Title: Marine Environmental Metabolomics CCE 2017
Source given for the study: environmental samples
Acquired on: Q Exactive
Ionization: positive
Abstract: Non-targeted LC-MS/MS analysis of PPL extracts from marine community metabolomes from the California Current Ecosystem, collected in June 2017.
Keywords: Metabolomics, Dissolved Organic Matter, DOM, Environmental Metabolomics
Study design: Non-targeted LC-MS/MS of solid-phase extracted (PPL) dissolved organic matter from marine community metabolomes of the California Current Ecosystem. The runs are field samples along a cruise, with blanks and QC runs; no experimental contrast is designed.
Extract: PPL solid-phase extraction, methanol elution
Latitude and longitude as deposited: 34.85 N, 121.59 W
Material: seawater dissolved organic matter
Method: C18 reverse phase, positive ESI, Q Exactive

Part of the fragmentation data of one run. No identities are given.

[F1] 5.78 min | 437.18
ms2 <- data.frame(mzs = c(419.172, 405.165, 401.160, 391.177, 387.147, 377.166, 377.124, 373.169, 359.152, 359.114, 355.155, 345.135, 341.139, 331.156, 327.160, 327.123, 317.139, 313.143, 313.107, 299.127, 295.132, 285.112, 281.118, 269.117, 267.138, 255.102, 253.123, 241.123, 239.107, 229.122, 225.127, 215.107, 211.112, 185.096, 183.117, 157.101),
  intensities = c(1000, 628, 834, 562, 520, 472, 424, 805, 820, 559, 681, 414, 951, 570, 555, 530, 484, 676, 502, 458, 567, 628, 537, 428, 539, 534, 705, 633, 490, 511, 649, 444, 501, 483, 423, 411))

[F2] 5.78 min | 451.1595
ms2 <- data.frame(mzs = c(451.156, 447.345, 433.191, 433.148, 419.129, 415.176, 401.162, 391.139, 387.182, 387.143, 373.165, 373.129, 369.168, 359.113, 355.154, 355.115, 341.139, 327.159, 327.122, 313.143, 309.148, 299.126, 285.112, 281.152, 269.116, 255.137, 253.122, 241.121, 239.105, 225.090, 223.111, 215.106, 213.090, 211.112, 199.111, 159.080),
  intensities = c(1000, 94, 105, 134, 113, 80, 77, 91, 96, 85, 90, 108, 88, 86, 107, 76, 95, 104, 99, 80, 85, 79, 85, 92, 76, 87, 80, 77, 86, 77, 80, 96, 79, 78, 77, 78))

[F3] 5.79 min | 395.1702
ms2 <- data.frame(mzs = c(395.173, 377.161, 363.150, 359.150, 349.166, 345.135, 335.152, 335.117, 331.155, 317.139, 313.143, 303.153, 303.129, 299.128, 289.143, 289.107, 285.149, 285.112, 271.133, 271.097, 257.118, 253.124, 245.117, 243.138, 243.102, 239.107, 229.123, 229.086, 215.107, 211.112, 203.107, 201.092, 199.112, 183.117, 173.096, 157.101),
  intensities = c(931, 1000, 509, 671, 563, 326, 360, 358, 865, 684, 494, 416, 433, 626, 462, 362, 401, 350, 535, 362, 582, 344, 320, 372, 342, 362, 620, 355, 399, 386, 316, 369, 357, 335, 361, 347))

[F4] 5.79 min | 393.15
ms2 <- data.frame(mzs = c(393.154, 375.185, 375.141, 361.132, 357.170, 357.130, 347.150, 333.134, 329.176, 329.138, 315.123, 311.164, 311.128, 301.144, 301.108, 297.148, 297.112, 287.128, 285.149, 283.133, 271.133, 269.151, 269.118, 255.138, 255.101, 241.123, 229.122, 227.107, 223.113, 215.107, 213.090, 199.112, 185.096, 171.117, 157.101, 145.101),
  intensities = c(1000, 202, 296, 193, 142, 165, 247, 183, 127, 285, 258, 134, 126, 153, 109, 148, 134, 168, 113, 188, 110, 147, 219, 193, 147, 182, 122, 201, 126, 158, 135, 127, 117, 121, 138, 111))

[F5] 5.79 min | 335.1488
ms2 <- data.frame(mzs = c(335.150, 317.175, 317.139, 303.126, 299.164, 299.128, 289.144, 275.129, 271.133, 257.118, 247.133, 243.138, 243.101, 229.122, 229.085, 227.144, 225.128, 215.107, 213.128, 211.112, 201.128, 201.091, 199.112, 189.091, 187.111, 187.076, 185.133, 183.118, 173.097, 171.117, 169.102, 159.117, 159.081, 157.101, 145.101, 119.086),
  intensities = c(1000, 355, 602, 225, 272, 267, 551, 231, 505, 259, 187, 425, 233, 537, 217, 209, 191, 345, 208, 267, 242, 217, 194, 218, 359, 193, 272, 214, 244, 214, 184, 223, 189, 301, 262, 213))

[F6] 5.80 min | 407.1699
ms2 <- data.frame(mzs = c(407.170, 389.161, 375.149, 371.147, 361.166, 357.135, 347.151, 343.155, 329.139, 325.144, 315.155, 315.123, 311.128, 301.144, 301.107, 297.149, 297.112, 287.129, 283.133, 273.113, 269.118, 257.118, 255.138, 255.102, 241.122, 237.128, 227.107, 223.112, 213.128, 211.112, 209.133, 199.112, 197.133, 185.097, 171.117, 157.101),
  intensities = c(1000, 267, 182, 143, 194, 106, 136, 258, 195, 134, 122, 145, 136, 179, 103, 136, 89, 92, 199, 91, 130, 84, 147, 89, 136, 117, 157, 81, 97, 99, 93, 104, 84, 99, 82, 91))

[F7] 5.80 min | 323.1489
ms2 <- data.frame(mzs = c(305.175, 305.138, 291.126, 287.185, 287.127, 277.144, 263.125, 263.089, 259.132, 245.117, 245.081, 231.138, 231.100, 217.122, 217.087, 213.128, 203.106, 203.070, 201.127, 199.112, 189.128, 189.091, 187.112, 185.132, 185.096, 175.112, 175.076, 173.133, 173.096, 171.117, 159.117, 159.081, 157.101, 145.101, 133.101, 119.086),
  intensities = c(408, 1000, 364, 320, 532, 709, 504, 385, 869, 916, 292, 667, 508, 584, 456, 313, 575, 358, 304, 463, 367, 395, 339, 336, 321, 400, 312, 352, 434, 469, 556, 289, 541, 370, 302, 369))

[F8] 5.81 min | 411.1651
ms2 <- data.frame(mzs = c(393.156, 379.141, 375.140, 365.163, 361.129, 351.146, 347.152, 333.134, 329.175, 329.138, 319.121, 315.159, 315.123, 301.107, 287.128, 273.112, 269.117, 259.133, 259.096, 255.102, 245.117, 241.122, 231.101, 229.122, 227.107, 217.086, 215.107, 213.092, 203.107, 201.091, 199.112, 189.091, 185.096, 173.096, 159.080, 157.102),
  intensities = c(878, 714, 567, 495, 588, 523, 636, 1000, 504, 545, 509, 577, 773, 619, 853, 794, 584, 591, 591, 679, 717, 583, 542, 588, 641, 562, 538, 585, 503, 553, 611, 621, 584, 532, 509, 558))

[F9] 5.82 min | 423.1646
ms2 <- data.frame(mzs = c(423.170, 405.151, 391.139, 387.189, 387.138, 377.160, 373.127, 363.145, 345.134, 341.176, 341.138, 331.119, 327.158, 327.122, 317.138, 313.143, 313.107, 303.123, 299.128, 285.148, 285.113, 281.117, 271.133, 267.101, 257.117, 253.122, 241.122, 239.107, 229.123, 227.107, 215.107, 213.091, 211.112, 177.091, 171.117, 159.080),
  intensities = c(1000, 244, 253, 152, 157, 135, 158, 165, 228, 141, 148, 142, 138, 215, 149, 194, 159, 140, 264, 130, 166, 171, 172, 158, 232, 144, 131, 172, 128, 146, 142, 135, 150, 139, 138, 135))

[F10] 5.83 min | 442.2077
ms2 <- data.frame(mzs = c(442.203, 425.183, 407.176, 407.129, 393.158, 393.118, 392.135, 389.160, 379.176, 375.146, 365.162, 365.123, 364.142, 361.167, 361.127, 357.134, 347.151, 347.113, 343.154, 333.134, 329.138, 329.102, 319.118, 315.160, 315.123, 301.144, 301.107, 287.128, 273.113, 269.117, 243.138, 243.102, 241.123, 231.102, 199.112, 183.117),
  intensities = c(1000, 311, 744, 283, 254, 302, 238, 432, 280, 428, 253, 337, 222, 289, 241, 272, 303, 414, 262, 198, 418, 210, 366, 317, 315, 292, 241, 332, 273, 244, 195, 203, 199, 198, 228, 230))

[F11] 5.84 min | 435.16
ms2 <- data.frame(mzs = c(417.197, 417.149, 403.139, 399.143, 389.162, 385.129, 375.148, 371.186, 371.149, 357.135, 353.176, 339.124, 329.139, 325.144, 311.165, 311.127, 297.148, 297.112, 283.132, 279.138, 269.117, 265.122, 255.102, 251.142, 251.107, 241.122, 239.144, 223.112, 213.091, 209.133, 173.096, 157.101, 147.081, 145.101, 109.065, 105.070),
  intensities = c(534, 1000, 749, 448, 526, 459, 619, 546, 509, 592, 552, 558, 570, 650, 664, 804, 407, 553, 567, 429, 667, 416, 432, 439, 564, 428, 417, 520, 474, 505, 497, 475, 468, 500, 613, 538))

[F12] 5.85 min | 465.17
ms2 <- data.frame(mzs = c(447.347, 447.163, 433.153, 429.192, 401.160, 387.144, 369.134, 359.150, 355.155, 355.119, 341.139, 327.124, 323.129, 309.149, 309.111, 295.132, 285.112, 281.117, 271.133, 267.137, 267.102, 265.122, 255.138, 253.122, 241.087, 225.128, 223.113, 213.128, 213.091, 189.091, 185.096, 159.081, 135.081, 119.086, 109.065, 93.070),
  intensities = c(733, 1000, 764, 691, 693, 530, 607, 519, 522, 466, 712, 476, 478, 517, 551, 501, 625, 594, 514, 712, 494, 492, 478, 623, 506, 654, 545, 480, 558, 477, 509, 487, 550, 563, 788, 485))

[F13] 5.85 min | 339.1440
ms2 <- data.frame(mzs = c(339.144, 321.170, 321.134, 307.119, 303.159, 303.123, 293.139, 289.107, 279.123, 275.164, 275.128, 261.112, 257.153, 257.118, 247.133, 247.095, 243.101, 233.117, 229.087, 219.101, 217.122, 215.107, 205.123, 205.087, 203.106, 201.091, 191.107, 187.112, 177.091, 175.112, 173.097, 171.117, 159.081, 157.102, 145.101, 119.086),
  intensities = c(1000, 436, 884, 514, 479, 404, 625, 463, 468, 381, 718, 841, 381, 346, 427, 421, 438, 700, 369, 566, 448, 670, 365, 386, 390, 659, 465, 547, 447, 347, 564, 429, 436, 395, 488, 371))

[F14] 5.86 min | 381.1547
ms2 <- data.frame(mzs = c(381.155, 363.186, 363.141, 349.135, 345.171, 345.134, 335.149, 331.118, 321.134, 317.139, 303.159, 303.123, 299.165, 299.128, 289.144, 289.108, 285.112, 275.128, 271.133, 261.113, 259.133, 257.117, 243.139, 243.102, 229.122, 219.101, 215.107, 211.112, 201.092, 189.091, 187.112, 173.096, 171.117, 159.117, 157.101, 145.101),
  intensities = c(1000, 278, 425, 342, 245, 393, 358, 301, 279, 524, 207, 523, 247, 271, 280, 325, 412, 388, 301, 296, 229, 366, 281, 313, 356, 219, 375, 214, 352, 220, 303, 250, 325, 253, 244, 211))

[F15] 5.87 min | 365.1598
ms2 <- data.frame(mzs = c(365.162, 347.150, 333.137, 329.176, 329.139, 319.155, 305.140, 301.143, 287.128, 287.092, 283.133, 273.148, 273.113, 269.118, 259.133, 259.098, 255.137, 255.103, 245.117, 241.122, 231.138, 231.101, 227.143, 227.107, 217.123, 213.128, 213.092, 201.091, 199.112, 189.091, 187.112, 185.096, 173.097, 171.117, 159.117, 157.101),
  intensities = c(1000, 597, 250, 220, 311, 393, 318, 522, 416, 188, 291, 258, 250, 229, 376, 226, 196, 202, 350, 389, 208, 194, 194, 273, 211, 277, 216, 186, 359, 187, 217, 264, 224, 251, 203, 237))

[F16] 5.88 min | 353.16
ms2 <- data.frame(mzs = c(353.161, 335.149, 321.137, 317.139, 307.154, 303.123, 293.139, 289.143, 275.128, 275.092, 271.133, 261.112, 257.117, 247.133, 247.095, 243.138, 243.102, 233.118, 229.122, 229.087, 219.101, 215.107, 205.122, 203.107, 201.129, 201.091, 187.112, 185.133, 175.076, 173.096, 161.096, 159.117, 159.081, 157.102, 119.086, 107.086),
  intensities = c(792, 1000, 329, 706, 650, 519, 470, 945, 756, 376, 457, 558, 589, 489, 360, 437, 356, 407, 779, 328, 387, 587, 318, 334, 447, 423, 582, 336, 318, 436, 389, 426, 444, 358, 319, 329))

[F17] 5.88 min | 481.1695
ms2 <- data.frame(mzs = c(481.166, 449.147, 447.347, 445.194, 435.169, 417.153, 403.140, 389.125, 385.129, 375.145, 371.152, 357.172, 357.134, 343.152, 343.118, 339.161, 325.107, 311.165, 311.129, 299.128, 297.111, 295.133, 283.133, 283.096, 267.137, 241.123, 241.086, 239.107, 231.101, 225.128, 211.112, 201.091, 197.097, 175.112, 173.096, 139.075),
  intensities = c(1000, 177, 180, 112, 135, 74, 144, 122, 126, 143, 159, 127, 134, 79, 183, 115, 148, 109, 134, 114, 187, 117, 157, 118, 125, 124, 151, 144, 109, 120, 147, 117, 123, 123, 131, 149))

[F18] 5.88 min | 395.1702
ms2 <- data.frame(mzs = c(395.172, 377.161, 363.149, 359.149, 349.167, 345.136, 341.139, 331.154, 317.139, 317.102, 313.143, 303.159, 303.123, 299.128, 289.144, 285.149, 285.113, 275.129, 271.133, 257.117, 243.138, 243.101, 239.107, 231.102, 229.122, 229.086, 225.128, 215.107, 213.128, 211.112, 201.091, 199.112, 187.112, 175.076, 171.117, 157.102),
  intensities = c(1000, 869, 568, 673, 395, 483, 358, 888, 877, 433, 567, 373, 452, 713, 396, 508, 349, 414, 652, 466, 463, 427, 357, 421, 585, 393, 350, 450, 345, 396, 380, 397, 383, 347, 395, 400))

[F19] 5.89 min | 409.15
ms2 <- data.frame(mzs = c(409.146, 391.182, 391.129, 377.172, 377.123, 373.166, 363.144, 359.109, 349.127, 345.134, 331.153, 331.116, 327.158, 317.139, 313.145, 313.110, 303.121, 299.125, 285.147, 285.111, 271.129, 271.096, 267.137, 257.117, 253.124, 243.101, 229.123, 229.086, 225.092, 215.108, 211.112, 201.091, 197.096, 185.097, 173.096, 161.096),
  intensities = c(1000, 201, 204, 161, 152, 200, 152, 127, 150, 326, 170, 220, 167, 142, 143, 195, 133, 148, 177, 209, 136, 199, 164, 207, 127, 156, 189, 135, 158, 130, 129, 149, 127, 134, 144, 128))

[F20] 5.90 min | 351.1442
ms2 <- data.frame(mzs = c(351.144, 333.170, 333.134, 319.120, 315.159, 315.122, 305.139, 291.124, 287.164, 287.128, 273.149, 273.112, 259.132, 259.095, 255.101, 245.155, 245.117, 241.123, 231.101, 227.107, 217.123, 217.086, 213.127, 213.092, 203.106, 199.112, 187.112, 185.133, 185.096, 183.116, 173.096, 171.117, 161.096, 159.117, 157.101, 145.101),
  intensities = c(1000, 381, 369, 252, 333, 207, 329, 243, 252, 393, 253, 367, 286, 168, 212, 174, 400, 215, 309, 309, 234, 174, 248, 217, 291, 250, 204, 204, 200, 168, 192, 286, 177, 223, 265, 218))

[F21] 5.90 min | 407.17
ms2 <- data.frame(mzs = c(407.171, 389.200, 389.158, 375.151, 371.146, 361.166, 347.152, 343.192, 343.155, 329.139, 325.144, 315.159, 315.124, 311.128, 301.143, 297.148, 287.128, 283.133, 269.151, 269.117, 255.138, 255.101, 241.123, 229.123, 227.108, 225.128, 223.113, 215.107, 213.128, 211.113, 197.096, 195.117, 183.117, 171.117, 157.101, 105.070),
  intensities = c(1000, 148, 277, 199, 176, 268, 197, 138, 347, 242, 216, 138, 172, 219, 220, 165, 163, 248, 149, 185, 165, 180, 219, 134, 167, 141, 158, 145, 135, 136, 137, 134, 140, 139, 144, 146))

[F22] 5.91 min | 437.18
ms2 <- data.frame(mzs = c(437.185, 419.174, 405.166, 405.111, 401.159, 377.164, 373.168, 359.152, 359.113, 355.154, 345.137, 341.139, 331.155, 327.123, 313.143, 309.110, 299.128, 299.092, 295.132, 285.149, 285.113, 281.116, 271.133, 271.096, 267.102, 257.117, 253.122, 241.123, 239.107, 227.107, 225.128, 215.107, 213.091, 199.112, 173.097, 123.081),
  intensities = c(1000, 354, 311, 262, 376, 206, 334, 351, 216, 197, 230, 436, 241, 252, 422, 195, 412, 261, 226, 211, 239, 231, 212, 214, 222, 276, 246, 242, 205, 252, 201, 198, 247, 241, 252, 222))

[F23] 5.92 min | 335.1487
ms2 <- data.frame(mzs = c(335.150, 317.175, 317.138, 303.126, 299.164, 299.128, 289.144, 289.107, 275.129, 271.169, 271.133, 257.116, 243.138, 243.101, 229.122, 229.087, 227.143, 225.127, 215.143, 215.107, 211.112, 203.107, 201.127, 201.091, 187.112, 185.132, 183.116, 173.132, 173.097, 171.116, 169.101, 159.117, 159.081, 157.101, 145.101, 119.086),
  intensities = c(1000, 325, 527, 191, 240, 299, 530, 187, 263, 172, 415, 415, 409, 186, 425, 183, 164, 156, 173, 316, 267, 178, 257, 209, 326, 224, 298, 232, 228, 258, 159, 213, 178, 208, 256, 179))

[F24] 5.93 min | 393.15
ms2 <- data.frame(mzs = c(393.154, 375.184, 375.141, 361.132, 357.171, 357.134, 347.150, 333.134, 329.176, 329.138, 315.159, 315.122, 301.144, 297.112, 287.128, 283.133, 273.112, 269.151, 269.117, 259.134, 255.138, 255.102, 243.102, 241.123, 229.122, 227.143, 227.108, 213.091, 211.111, 199.113, 197.133, 183.117, 173.097, 171.117, 159.117, 157.101),
  intensities = c(1000, 192, 268, 174, 147, 151, 164, 136, 197, 254, 158, 264, 163, 150, 183, 178, 161, 129, 197, 120, 190, 195, 118, 188, 135, 115, 149, 154, 139, 130, 129, 114, 128, 144, 120, 117))

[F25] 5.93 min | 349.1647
ms2 <- data.frame(mzs = c(349.168, 331.155, 331.118, 313.144, 303.159, 303.123, 289.145, 289.107, 285.149, 271.133, 257.153, 257.115, 243.138, 243.101, 229.122, 229.086, 227.107, 225.128, 215.143, 215.107, 211.112, 201.128, 201.091, 199.113, 197.132, 197.096, 183.117, 173.133, 173.096, 171.117, 169.102, 159.081, 157.102, 147.081, 145.101, 107.086),
  intensities = c(1000, 616, 218, 341, 553, 346, 284, 251, 530, 432, 468, 307, 462, 280, 371, 212, 218, 411, 206, 279, 257, 213, 280, 233, 242, 222, 314, 205, 263, 277, 220, 231, 294, 219, 266, 209))

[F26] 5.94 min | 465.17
ms2 <- data.frame(mzs = c(447.348, 447.207, 447.163, 433.151, 419.172, 401.162, 387.141, 383.149, 373.130, 369.135, 359.150, 341.176, 341.138, 313.144, 309.112, 299.127, 295.133, 295.096, 281.117, 267.137, 267.101, 253.122, 239.107, 237.128, 227.107, 215.107, 211.113, 199.112, 189.091, 173.096, 171.117, 161.096, 159.081, 157.102, 121.065, 109.065),
  intensities = c(618, 700, 779, 1000, 575, 812, 996, 521, 612, 832, 757, 622, 994, 896, 740, 783, 700, 574, 519, 905, 653, 651, 812, 555, 557, 661, 641, 567, 557, 592, 538, 541, 564, 576, 581, 539))

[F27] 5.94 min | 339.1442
ms2 <- data.frame(mzs = c(339.143, 321.170, 321.132, 307.118, 303.159, 303.123, 293.138, 289.107, 279.124, 275.128, 261.112, 257.118, 247.097, 243.101, 233.118, 229.122, 219.102, 217.123, 215.107, 205.122, 205.086, 201.090, 191.107, 187.112, 187.076, 177.091, 175.112, 173.096, 171.117, 159.117, 159.081, 157.102, 145.101, 133.101, 119.086, 100.076),
  intensities = c(877, 516, 618, 463, 593, 350, 567, 618, 506, 561, 1000, 341, 427, 608, 913, 442, 633, 558, 805, 500, 336, 545, 525, 563, 421, 406, 353, 659, 332, 480, 456, 398, 439, 366, 375, 346))

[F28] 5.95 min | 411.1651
ms2 <- data.frame(mzs = c(411.168, 393.152, 379.140, 375.143, 361.130, 351.145, 347.150, 333.134, 329.139, 319.152, 315.122, 301.143, 301.108, 287.128, 283.128, 283.096, 273.112, 269.118, 259.134, 255.101, 245.117, 241.123, 241.087, 229.123, 227.108, 215.107, 213.093, 201.091, 199.112, 189.092, 185.096, 183.117, 177.091, 173.096, 171.117, 157.101),
  intensities = c(1000, 519, 327, 248, 483, 307, 382, 583, 301, 253, 553, 326, 426, 488, 258, 252, 451, 341, 284, 412, 348, 308, 254, 309, 391, 266, 327, 328, 289, 290, 270, 262, 295, 338, 262, 272))

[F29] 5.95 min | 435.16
ms2 <- data.frame(mzs = c(417.205, 417.157, 403.145, 399.184, 399.145, 389.164, 385.132, 375.146, 371.189, 371.150, 357.133, 353.177, 343.122, 339.126, 329.141, 325.146, 315.124, 311.166, 311.129, 297.150, 297.114, 283.135, 279.139, 271.134, 269.119, 267.140, 237.129, 227.108, 223.113, 211.113, 195.117, 189.092, 157.102, 135.081, 109.065, 107.086),
  intensities = c(890, 1000, 835, 659, 595, 564, 694, 536, 691, 556, 984, 624, 649, 601, 556, 740, 604, 634, 777, 643, 766, 780, 629, 608, 788, 551, 651, 563, 611, 560, 561, 574, 659, 555, 734, 724))

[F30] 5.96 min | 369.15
ms2 <- data.frame(mzs = c(351.145, 337.127, 333.133, 323.149, 319.118, 309.134, 305.138, 291.123, 287.164, 277.108, 273.148, 273.112, 263.127, 259.134, 259.096, 249.111, 245.118, 231.102, 227.108, 217.123, 217.086, 213.092, 205.086, 203.107, 203.071, 199.112, 191.107, 189.091, 187.112, 185.096, 175.112, 173.096, 161.097, 159.117, 157.101, 119.086),
  intensities = c(771, 608, 603, 395, 669, 421, 1000, 814, 384, 590, 421, 920, 443, 562, 660, 417, 939, 820, 508, 559, 563, 583, 467, 740, 376, 424, 412, 758, 418, 448, 473, 422, 473, 425, 449, 373))

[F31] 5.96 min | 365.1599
ms2 <- data.frame(mzs = c(365.161, 347.186, 347.150, 333.138, 329.175, 329.139, 319.154, 305.140, 301.179, 301.143, 287.128, 283.133, 273.149, 273.114, 269.117, 259.133, 255.138, 245.117, 241.123, 231.100, 227.107, 215.108, 213.127, 213.092, 203.106, 199.111, 187.112, 185.133, 185.097, 173.096, 171.117, 159.117, 159.081, 157.101, 145.101, 119.086),
  intensities = c(1000, 193, 556, 275, 214, 349, 454, 278, 256, 554, 439, 248, 279, 215, 246, 384, 326, 332, 369, 211, 421, 203, 293, 199, 193, 309, 224, 224, 280, 253, 243, 199, 205, 269, 205, 205))

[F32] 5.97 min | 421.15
ms2 <- data.frame(mzs = c(421.148, 403.180, 403.136, 389.165, 389.128, 385.165, 375.182, 375.144, 371.150, 361.167, 361.129, 357.175, 357.135, 343.157, 343.119, 339.160, 329.139, 325.143, 315.158, 311.164, 311.127, 297.148, 297.112, 287.128, 283.132, 283.097, 269.118, 265.122, 255.102, 253.122, 241.123, 237.129, 213.091, 199.113, 195.117, 157.101),
  intensities = c(1000, 186, 91, 130, 109, 145, 85, 80, 77, 96, 77, 118, 78, 124, 88, 115, 82, 138, 90, 94, 105, 98, 88, 87, 125, 96, 82, 75, 85, 80, 102, 95, 86, 94, 76, 88))

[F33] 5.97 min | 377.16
ms2 <- data.frame(mzs = c(377.160, 359.188, 359.149, 345.139, 341.177, 341.139, 331.154, 327.124, 317.140, 313.180, 313.143, 299.128, 295.133, 285.149, 285.113, 281.118, 271.133, 267.138, 257.118, 253.122, 243.137, 239.144, 239.107, 229.122, 227.107, 225.128, 225.092, 215.107, 213.128, 211.112, 199.112, 197.133, 183.117, 169.101, 157.101, 107.086),
  intensities = c(1000, 142, 353, 148, 171, 131, 276, 109, 210, 116, 323, 260, 160, 202, 106, 154, 214, 140, 155, 216, 162, 128, 157, 146, 127, 167, 109, 123, 104, 166, 138, 127, 168, 117, 120, 102))

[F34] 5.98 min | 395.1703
ms2 <- data.frame(mzs = c(395.172, 377.160, 363.147, 359.150, 349.166, 345.135, 335.151, 331.155, 327.123, 317.139, 313.143, 303.160, 303.123, 299.128, 289.144, 285.149, 285.113, 275.128, 271.133, 271.097, 261.112, 257.117, 253.122, 243.138, 243.102, 239.106, 231.101, 229.122, 225.128, 215.106, 211.113, 203.107, 201.091, 173.096, 171.117, 157.102),
  intensities = c(1000, 817, 388, 635, 306, 374, 438, 724, 286, 572, 462, 293, 340, 664, 449, 418, 396, 298, 598, 280, 279, 493, 383, 426, 382, 305, 302, 528, 277, 402, 302, 376, 312, 344, 397, 285))

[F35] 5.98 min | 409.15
ms2 <- data.frame(mzs = c(409.145, 391.182, 391.130, 377.121, 373.164, 345.169, 345.132, 331.154, 331.116, 327.158, 313.142, 303.121, 299.163, 299.126, 289.106, 285.141, 285.111, 271.132, 271.097, 257.117, 253.124, 243.139, 243.101, 241.123, 239.107, 229.122, 227.108, 225.128, 215.107, 213.127, 201.091, 199.112, 171.117, 159.081, 157.101, 119.086),
  intensities = c(1000, 197, 199, 171, 232, 237, 128, 227, 210, 128, 242, 142, 141, 159, 141, 199, 203, 216, 184, 202, 146, 163, 149, 148, 135, 196, 138, 137, 140, 130, 137, 133, 151, 129, 133, 126))

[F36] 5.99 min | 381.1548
ms2 <- data.frame(mzs = c(381.154, 363.183, 363.141, 349.131, 345.167, 345.136, 335.150, 331.117, 321.135, 317.175, 317.138, 303.159, 303.123, 299.128, 289.144, 289.108, 285.148, 285.112, 275.128, 271.133, 261.112, 257.118, 245.117, 243.138, 243.101, 229.122, 225.092, 215.107, 211.112, 201.091, 187.112, 173.096, 171.117, 159.117, 159.081, 157.102),
  intensities = c(1000, 305, 439, 330, 263, 264, 390, 252, 236, 302, 472, 248, 584, 274, 365, 243, 288, 354, 357, 321, 238, 470, 232, 338, 349, 321, 237, 389, 292, 285, 300, 256, 233, 244, 239, 251))

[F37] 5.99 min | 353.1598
ms2 <- data.frame(mzs = c(353.160, 335.148, 321.135, 317.138, 307.154, 303.122, 293.139, 293.103, 289.143, 275.128, 271.133, 261.147, 261.113, 257.117, 247.134, 247.096, 243.138, 243.102, 233.117, 233.081, 231.138, 229.123, 229.087, 219.102, 215.107, 205.085, 201.127, 201.091, 191.107, 187.112, 177.092, 175.112, 173.096, 161.096, 159.118, 145.101),
  intensities = c(862, 998, 473, 741, 683, 451, 454, 333, 1000, 985, 390, 328, 441, 559, 453, 489, 512, 387, 444, 378, 336, 763, 374, 415, 573, 356, 388, 449, 326, 575, 387, 356, 422, 385, 352, 415))

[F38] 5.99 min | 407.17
ms2 <- data.frame(mzs = c(407.171, 389.157, 375.149, 361.165, 357.134, 347.151, 343.154, 329.139, 329.101, 325.144, 315.154, 315.129, 311.128, 301.143, 297.112, 285.149, 283.133, 269.154, 269.117, 257.117, 255.138, 255.102, 241.121, 241.086, 227.107, 225.127, 223.112, 215.108, 213.128, 213.092, 201.092, 199.112, 185.096, 171.118, 169.102, 157.101),
  intensities = c(1000, 373, 243, 202, 191, 196, 248, 318, 129, 163, 174, 188, 186, 224, 141, 129, 231, 133, 218, 133, 207, 165, 193, 157, 155, 128, 149, 136, 131, 179, 127, 128, 137, 144, 127, 149))

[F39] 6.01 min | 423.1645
ms2 <- data.frame(mzs = c(423.169, 405.149, 391.140, 387.184, 387.139, 377.157, 373.126, 363.149, 359.188, 359.147, 345.135, 341.139, 331.157, 331.120, 327.123, 317.140, 313.143, 313.107, 303.125, 299.128, 285.112, 281.117, 271.133, 267.101, 257.117, 253.124, 243.102, 241.123, 229.123, 227.107, 225.092, 215.106, 211.112, 199.112, 171.117, 157.102),
  intensities = c(1000, 237, 221, 163, 164, 169, 160, 258, 171, 231, 267, 138, 168, 167, 231, 180, 190, 189, 185, 255, 249, 136, 189, 143, 203, 152, 175, 135, 153, 139, 137, 185, 133, 146, 150, 137))

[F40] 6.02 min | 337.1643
ms2 <- data.frame(mzs = c(337.166, 319.155, 319.118, 301.143, 291.159, 291.123, 277.144, 277.108, 273.149, 259.133, 259.096, 255.138, 245.153, 245.117, 231.138, 231.102, 217.123, 217.086, 213.127, 213.092, 203.106, 199.112, 199.075, 189.091, 187.112, 185.132, 185.096, 173.096, 171.117, 171.080, 159.117, 157.101, 145.101, 143.086, 133.101, 119.086),
  intensities = c(907, 1000, 390, 657, 629, 436, 351, 469, 891, 494, 524, 353, 400, 404, 567, 576, 399, 456, 387, 376, 537, 356, 360, 496, 424, 417, 355, 532, 379, 375, 371, 429, 379, 423, 373, 366))
